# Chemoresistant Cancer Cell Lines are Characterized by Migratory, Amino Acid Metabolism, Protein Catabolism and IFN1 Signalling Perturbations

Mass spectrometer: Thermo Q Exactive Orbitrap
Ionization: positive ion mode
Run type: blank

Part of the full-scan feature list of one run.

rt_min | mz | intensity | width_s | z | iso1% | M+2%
11.43 | 166.086 | 4.2e5 | 7 | - | - | -
11.43 | 212.033 | 3.8e5 | 7 | - | - | -
11.43 | 217.107 | 3.0e5 | 8 | - | - | -
11.45 | 212.112 | 8.2e5 | 9 | - | - | -
11.45 | 383.217 | 7.5e5 | 26 | - | - | -
11.45 | 419.056 | 4.5e5 | 7 | - | - | -
11.45 | 202.922 | 4.0e5 | 5 | - | - | -
11.45 | 212.013 | 3.9e5 | 24 | - | - | -
11.46 | 227.187 | 5.9e5 | 10 | - | - | -
11.48 | 192.129 | 4.8e5 | 5 | - | - | -
11.51 | 233.876 | 6.6e5 | 5 | - | - | -
11.51 | 211.913 | 4.7e5 | 5 | - | - | -
11.51 | 240.795 | 4.3e5 | 13 | - | - | -
11.51 | 335.809 | 3.9e5 | 14 | - | - | -
11.53 | 146.960 | 1.0e6 | 12 | - | - | -
11.53 | 212.061 | 7.3e5 | 6 | - | - | -
11.53 | 222.112 | 5.8e5 | 45 | - | - | -
11.53 | 331.813 | 5.0e5 | 6 | - | - | -
11.53 | 212.176 | 3.3e5 | 8 | - | - | -
11.54 | 97.991 | 5.7e5 | 36 | - | - | -
11.54 | 682.520 | 3.5e5 | 15 | - | - | -
11.56 | 160.917 | 6.2e5 | 33 | - | - | -
11.59 | 245.186 | 5.9e5 | 36 | - | - | -
11.59 | 130.086 | 4.6e5 | 19 | - | - | -
11.60 | 416.779 | 6.1e5 | 60 | - | - | -
11.62 | 146.935 | 5.6e5 | 58 | - | - | -
11.63 | 120.982 | 4.8e5 | 32 | - | - | -
11.65 | 147.000 | 1.2e6 | 12 | - | - | -
11.65 | 104.959 | 8.8e5 | 9 | - | - | -
11.65 | 349.766 | 6.4e5 | 7 | - | - | -
11.65 | 146.933 | 6.2e5 | 191 | - | - | -
11.65 | 272.233 | 5.7e5 | 17 | - | - | -
11.66 | 226.888 | 4.5e5 | 15 | - | - | -
11.66 | 331.755 | 4.3e5 | 10 | - | - | -
11.66 | 212.016 | 4.2e5 | 8 | - | - | -
11.68 | 340.217 | 6.5e5 | 6 | - | - | -
11.69 | 236.073 | 7.0e5 | 119 | - | - | -
11.69 | 422.744 | 6.6e5 | 17 | - | - | -
11.69 | 374.750 | 4.8e5 | 7 | - | - | -
11.71 | 130.050 | 4.8e5 | 25 | - | - | -
11.72 | 233.939 | 7.5e5 | 5 | - | - | -
11.72 | 412.783 | 6.2e5 | 70 | - | - | -
11.72 | 217.068 | 5.7e5 | 22 | - | - | -
11.74 | 395.215 | 5.1e5 | 7 | - | - | -
11.74 | 242.792 | 4.7e5 | 25 | - | - | -
11.74 | 145.869 | 4.5e5 | 6 | - | - | -
11.75 | 211.913 | 4.6e5 | 29 | - | - | -
11.77 | 125.954 | 7.6e5 | 178 | - | - | -
11.77 | 462.350 | 6.3e5 | 20 | - | - | -
11.77 | 144.102 | 5.1e5 | 4 | - | - | -
11.77 | 92.058 | 3.9e5 | 55 | - | - | -
11.78 | 232.191 | 5.2e5 | 35 | - | - | -
11.78 | 194.894 | 3.6e5 | 13 | - | - | -
11.80 | 147.028 | 7.3e5 | 65 | - | - | -
11.80 | 212.062 | 4.4e5 | 6 | - | - | -
11.81 | 217.033 | 5.0e5 | 15 | - | - | -
11.81 | 296.051 | 4.5e5 | 35 | - | - | -
11.83 | 212.078 | 6.8e5 | 13 | - | - | -
11.83 | 151.097 | 3.4e5 | 26 | - | - | -
11.84 | 472.377 | 5.6e5 | 30 | - | - | -
11.86 | 145.030 | 1.1e6 | 31 | - | - | -
11.86 | 144.959 | 1.0e6 | 10 | - | - | -
11.86 | 239.139 | 5.4e5 | 7 | - | - | -
11.86 | 102.128 | 3.9e5 | 10 | - | - | -
11.87 | 146.968 | 1.0e6 | 11 | - | - | -
11.87 | 212.015 | 3.7e5 | 20 | - | - | -
11.89 | 225.131 | 1.1e6 | 11 | - | - | -
11.89 | 90.055 | 6.3e5 | 105 | - | - | -
11.89 | 213.123 | 5.8e5 | 9 | - | - | -
11.89 | 104.107 | 4.1e5 | 7 | - | - | -
11.90 | 322.867 | 5.2e5 | 6 | - | - | -
11.92 | 113.071 | 2.8e5 | 7 | - | - | -
11.94 | 217.107 | 4.6e5 | 8 | - | - | -
11.94 | 331.813 | 3.9e5 | 5 | - | - | -
11.95 | 349.766 | 7.0e5 | 10 | - | - | -
11.95 | 130.086 | 4.2e5 | 8 | - | - | -
11.95 | 223.096 | 3.4e5 | 16 | - | - | -
11.97 | 146.960 | 1.1e6 | 5 | - | - | -
11.97 | 340.217 | 6.7e5 | 28 | - | - | -
11.97 | 212.061 | 6.1e5 | 10 | - | - | -
11.97 | 212.122 | 6.0e5 | 11 | - | - | -
11.97 | 375.239 | 5.9e5 | 34 | - | - | -
11.97 | 144.927 | 4.6e5 | 10 | - | - | -
11.97 | 331.755 | 4.5e5 | 6 | - | - | -
11.98 | 146.996 | 1.0e6 | 17 | - | - | -
11.98 | 212.033 | 4.4e5 | 20 | - | - | -
11.98 | 233.946 | 3.8e5 | 7 | - | - | -
11.98 | 162.929 | 3.8e5 | 16 | - | - | -
12.00 | 86.096 | 5.5e5 | 79 | - | - | -
12.00 | 227.187 | 4.8e5 | 14 | - | - | -
12.00 | 138.055 | 4.7e5 | 12 | - | - | -
12.01 | 171.149 | 5.3e5 | 83 | - | - | -
12.01 | 272.233 | 5.1e5 | 13 | - | - | -
12.03 | 144.958 | 1.0e6 | 10 | - | - | -
12.03 | 256.059 | 8.1e5 | 90 | - | - | -
12.03 | 212.128 | 5.8e5 | 10 | - | - | -
12.03 | 209.915 | 5.5e5 | 10 | - | - | -
12.04 | 146.999 | 1.1e6 | 11 | - | - | -
12.04 | 374.749 | 5.7e5 | 18 | - | - | -
12.04 | 424.742 | 5.0e5 | 7 | - | - | -
12.04 | 412.783 | 4.6e5 | 4 | - | - | -
12.04 | 104.107 | 3.5e5 | 13 | - | - | -
12.04 | 335.809 | 3.5e5 | 6 | - | - | -
12.06 | 145.994 | 3.7e5 | 7 | - | - | -
12.07 | 145.008 | 6.4e5 | 21 | - | - | -
12.07 | 421.055 | 4.5e5 | 11 | - | - | -
12.09 | 277.229 | 7.9e5 | 13 | - | - | -
12.09 | 413.289 | 6.2e5 | 15 | - | - | -
12.09 | 343.305 | 5.3e5 | 9 | - | - | -
12.09 | 162.913 | 4.4e5 | 10 | - | - | -
12.10 | 193.891 | 3.2e5 | 6 | - | - | -
12.12 | 166.086 | 5.3e5 | 18 | - | - | -
12.13 | 188.175 | 4.7e5 | 26 | - | - | -
12.16 | 212.175 | 3.2e5 | 15 | - | - | -
12.18 | 212.116 | 9.7e5 | 39 | - | - | -
12.18 | 202.922 | 5.0e5 | 37 | - | - | -
12.18 | 113.071 | 3.5e5 | 5 | - | - | -
12.19 | 160.917 | 5.3e5 | 25 | - | - | -
12.21 | 89.071 | 2.9e5 | 10 | - | - | -
12.24 | 129.958 | 3.7e5 | 56 | - | - | -
12.24 | 370.753 | 3.4e5 | 6 | - | - | -
12.25 | 349.766 | 8.7e5 | 6 | - | - | -
12.25 | 370.013 | 4.6e5 | 11 | - | - | -
12.25 | 231.134 | 4.2e5 | 7 | - | - | -
12.25 | 335.809 | 3.5e5 | 21 | - | - | -
12.25 | 223.096 | 3.1e5 | 12 | - | - | -
12.27 | 375.239 | 6.0e5 | 31 | - | - | -
12.27 | 326.864 | 4.7e5 | 9 | - | - | -
12.27 | 702.495 | 4.5e5 | 18 | - | - | -
12.27 | 162.929 | 3.6e5 | 10 | - | - | -
12.27 | 145.994 | 3.2e5 | 9 | - | - | -
12.29 | 212.128 | 5.7e5 | 6 | - | - | -
12.30 | 186.124 | 5.9e5 | 34 | - | - | -
12.30 | 222.112 | 4.5e5 | 26 | - | - | -
12.32 | 147.000 | 8.3e5 | 6 | - | - | -
12.32 | 139.050 | 5.9e5 | 58 | - | - | -
12.32 | 133.105 | 5.6e5 | 15 | - | - | -
12.32 | 266.881 | 5.5e5 | 25 | - | - | -
12.33 | 144.959 | 7.7e5 | 7 | - | - | -
12.35 | 340.217 | 6.2e5 | 55 | - | - | -
12.35 | 232.190 | 3.9e5 | 7 | - | - | -
12.35 | 105.949 | 3.3e5 | 5 | - | - | -
12.36 | 242.792 | 4.4e5 | 25 | - | - | -
12.36 | 133.960 | 2.6e5 | 7 | - | - | -
12.38 | 145.030 | 1.2e6 | 29 | - | - | -
12.38 | 116.071 | 9.6e5 | 37 | - | - | -
12.38 | 217.068 | 5.7e5 | 53 | - | - | -
12.38 | 178.122 | 3.9e5 | 5 | - | - | -
12.39 | 146.962 | 9.3e5 | 10 | - | - | -
12.39 | 147.003 | 9.0e5 | 7 | - | - | -
12.39 | 212.062 | 6.0e5 | 4 | - | - | -
12.39 | 370.013 | 5.5e5 | 6 | - | - | -
12.39 | 86.096 | 5.0e5 | 75 | - | - | -
12.39 | 332.852 | 4.9e5 | 17 | - | - | -
12.39 | 128.949 | 4.0e5 | 9 | - | - | -
12.39 | 370.753 | 3.6e5 | 14 | - | - | -
12.39 | 211.181 | 3.2e5 | 8 | - | - | -
12.39 | 89.071 | 3.2e5 | 5 | - | - | -
12.39 | 106.972 | 3.2e5 | 8 | - | - | -
12.39 | 85.064 | 2.5e5 | 16 | - | - | -
12.41 | 212.015 | 3.2e5 | 8 | - | - | -
12.42 | 472.377 | 6.6e5 | 36 | - | - | -
12.42 | 422.744 | 6.5e5 | 40 | - | - | -
12.42 | 296.051 | 3.5e5 | 11 | - | - | -
12.44 | 146.956 | 8.2e5 | 10 | - | - | -
12.44 | 113.071 | 4.3e5 | 13 | - | - | -
12.44 | 217.107 | 4.0e5 | 10 | - | - | -
12.45 | 331.755 | 4.5e5 | 6 | - | - | -
12.45 | 268.893 | 4.3e5 | 5 | - | - | -
12.45 | 130.050 | 4.0e5 | 16 | - | - | -
12.48 | 226.888 | 4.7e5 | 8 | - | - | -
12.50 | 209.165 | 6.5e5 | 65 | - | - | -
12.50 | 212.061 | 5.5e5 | 10 | - | - | -
12.50 | 235.874 | 5.4e5 | 12 | - | - | -
12.51 | 146.968 | 1.1e6 | 8 | - | - | -
12.51 | 211.913 | 4.8e5 | 39 | - | - | -
12.51 | 610.865 | 3.0e5 | 7 | - | - | -
12.53 | 331.813 | 3.8e5 | 15 | - | - | -
12.54 | 133.960 | 4.1e5 | 6 | - | - | -
12.54 | 103.951 | 3.5e5 | 37 | - | - | -
12.54 | 106.957 | 3.3e5 | 18 | - | - | -
12.56 | 146.961 | 1.1e6 | 18 | - | - | -
12.56 | 233.876 | 4.8e5 | 6 | - | - | -
12.56 | 212.122 | 4.0e5 | 17 | - | - | -
12.56 | 158.154 | 3.9e5 | 5 | - | - | -
12.59 | 133.105 | 4.7e5 | 53 | - | - | -
12.59 | 232.191 | 3.8e5 | 9 | - | - | -
12.59 | 139.018 | 3.5e5 | 22 | - | - | -
12.61 | 114.091 | 5.0e5 | 39 | - | - | -
12.62 | 349.766 | 6.8e5 | 26 | - | - | -
12.62 | 231.134 | 4.5e5 | 16 | - | - | -
12.62 | 412.783 | 4.5e5 | 24 | - | - | -
12.64 | 235.888 | 4.8e5 | 7 | - | - | -
12.64 | 223.096 | 2.9e5 | 5 | - | - | -
12.65 | 144.939 | 1.0e6 | 28 | - | - | -
12.65 | 424.742 | 5.6e5 | 19 | - | - | -
12.65 | 144.103 | 3.5e5 | 16 | - | - | -
12.67 | 240.794 | 3.9e5 | 7 | - | - | -
12.67 | 92.058 | 3.0e5 | 5 | - | - | -
12.68 | 146.996 | 9.4e5 | 33 | - | - | -
